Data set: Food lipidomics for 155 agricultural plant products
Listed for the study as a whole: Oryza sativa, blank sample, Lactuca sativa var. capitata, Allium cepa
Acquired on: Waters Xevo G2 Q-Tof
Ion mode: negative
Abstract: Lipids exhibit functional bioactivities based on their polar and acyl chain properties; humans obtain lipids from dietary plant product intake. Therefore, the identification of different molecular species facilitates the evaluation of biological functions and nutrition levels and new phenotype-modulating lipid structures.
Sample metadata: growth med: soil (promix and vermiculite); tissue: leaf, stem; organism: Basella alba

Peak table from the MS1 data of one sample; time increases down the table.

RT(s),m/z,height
13,100.933,4.4e2
13,144.881,3.4e2
13,199.811,3.1e2
13,106.043,2.9e2
15,516.073,6.8e2
15,385.113,6.2e2
16,219.049,6.9e2
16,342.091,6.0e2
16,637.161,5.1e2
16,577.158,3.5e2
17,115.005,3.6e2
17,473.108,3.5e2
17,432.206,3.4e2
19,865.220,6.5e2
19,724.126,4.7e2
19,100.935,4.0e2
20,483.075,3.0e2
21,610.951,3.7e2
22,210.951,4.8e2
23,158.977,6.0e2
23,137.010,3.3e2
24,146.939,7.8e2
24,182.919,4.0e2
24,324.001,2.6e2
24,178.977,6.1e2
24,136.863,2.4e2
25,336.856,3.2e2
25,162.984,2.6e2
25,132.868,5.0e2
25,322.716,3.6e2
25,326.831,2.9e2
25,102.950,4.7e2
25,116.964,2.9e2
25,145.929,2.2e2
26,178.979,7.8e2
26,341.045,2.9e2
26,106.042,2.2e2
26,563.142,7.4e2
26,432.100,3.4e2
26,214.883,3.1e2
26,122.895,2.9e2
26,134.033,2.8e2
26,170.871,3.1e2
27,160.845,4.7e2
27,210.950,4.1e2
27,189.860,2.6e2
27,261.896,5.0e2
27,432.108,4.5e2
28,187.861,3.6e2
28,132.863,3.4e2
28,221.846,5.6e2
28,144.881,3.2e2
28,221.842,7.3e2
28,178.977,3.1e2
29,322.714,2.8e2
29,125.877,2.6e2
29,134.037,3.9e2
30,199.805,3.4e2
30,299.873,2.3e2
30,125.872,2.1e2
30,176.846,7.4e2
31,297.867,2.9e2
31,189.861,2.4e2
31,162.839,2.9e2
31,132.869,2.4e2
31,263.891,2.3e2
32,206.973,3.9e2
32,146.938,2.2e2
32,221.842,7.7e2
32,178.973,2.4e2
32,303.936,2.2e2
32,341.048,2.2e2
32,197.808,5.5e2
32,214.884,2.7e2
33,100.934,6.8e2
33,255.826,5.9e2
33,158.977,4.1e2
33,259.818,2.9e2
33,243.900,2.5e2
33,144.015,2.2e2
34,178.979,3.0e2
34,563.136,4.4e2
35,121.041,2.1e2
35,431.102,7.6e2
35,144.923,2.6e2
35,137.007,4.5e2
36,158.974,2.5e2
36,123.055,2.8e2
36,257.818,3.6e2
37,162.843,2.6e2
37,320.719,3.6e2
37,107.024,3.4e2
37,144.878,2.4e2
37,178.979,2.3e2
37,134.864,2.2e2
38,206.974,3.2e2
38,303.939,2.9e2
38,322.716,3.5e2
38,253.002,2.1e2
38,199.807,4.2e2
39,144.884,2.4e2
39,106.040,2.2e2
39,195.811,7.6e2
39,162.839,3.5e2
39,299.865,2.9e2
39,259.819,2.4e2
40,263.894,3.0e2
40,160.842,4.9e2
40,341.913,2.1e2
41,137.010,3.4e2
41,431.099,2.6e2
41,324.718,2.5e2
41,259.814,2.2e2
42,255.820,4.3e2
42,223.841,3.0e2
42,136.051,2.6e2
42,189.860,2.8e2
42,164.836,2.2e2
43,255.823,5.6e2
44,257.823,4.6e2
44,178.979,3.4e2
44,195.810,4.7e2
44,162.839,2.8e2
44,322.715,3.4e2
44,305.940,2.8e2
45,197.810,7.5e2
45,158.979,3.9e2
45,243.904,3.4e2
45,195.812,6.8e2
45,180.839,6.3e2
45,199.807,5.8e2
46,293.173,4.7e2
46,107.026,2.1e2
46,243.900,2.8e2
46,341.049,2.4e2
46,148.051,2.1e2
46,134.036,2.9e2
46,925.472,2.5e2
47,176.846,7.7e2
47,293.178,6.3e2
47,187.863,4.8e2
47,160.845,4.6e2
47,261.893,3.5e2
47,303.943,3.4e2
47,158.976,3.2e2
47,137.006,2.6e2
48,320.720,3.1e2
48,162.839,2.8e2
48,101.937,2.6e2
48,222.834,2.4e2
48,144.880,3.0e2
48,137.009,2.5e2
48,339.920,2.2e2
49,100.933,7.5e2
49,259.816,3.6e2
49,257.821,6.8e2
50,341.053,2.6e2
50,160.838,2.3e2
50,121.042,3.1e2
51,180.841,6.5e2
51,255.824,4.5e2
51,299.866,4.1e2
51,141.867,2.3e2
51,137.032,2.3e2
52,261.892,3.8e2
52,206.973,3.5e2
52,158.977,3.4e2
52,134.865,2.8e2
53,144.924,3.6e2
53,259.817,2.6e2
53,197.809,7.8e2
54,255.821,5.5e2
54,261.896,2.9e2
54,107.028,2.4e2
54,116.928,2.4e2
54,125.874,3.8e2
55,320.718,6.3e2
55,225.798,2.4e2
55,324.711,2.3e2
55,127.871,3.3e2
55,297.872,3.1e2
56,180.841,7.3e2
56,136.052,2.4e2
56,263.893,3.2e2
56,134.870,2.2e2
56,180.837,7.0e2
56,106.042,4.7e2
56,158.975,3.7e2
56,144.881,2.8e2
56,210.951,3.4e2
57,291.201,2.2e2
57,107.024,2.7e2
57,322.720,3.6e2
58,320.721,3.8e2
58,257.822,5.8e2
58,199.803,2.6e2
58,179.841,2.6e2
58,137.010,2.4e2
59,243.900,3.7e2
59,303.938,2.4e2
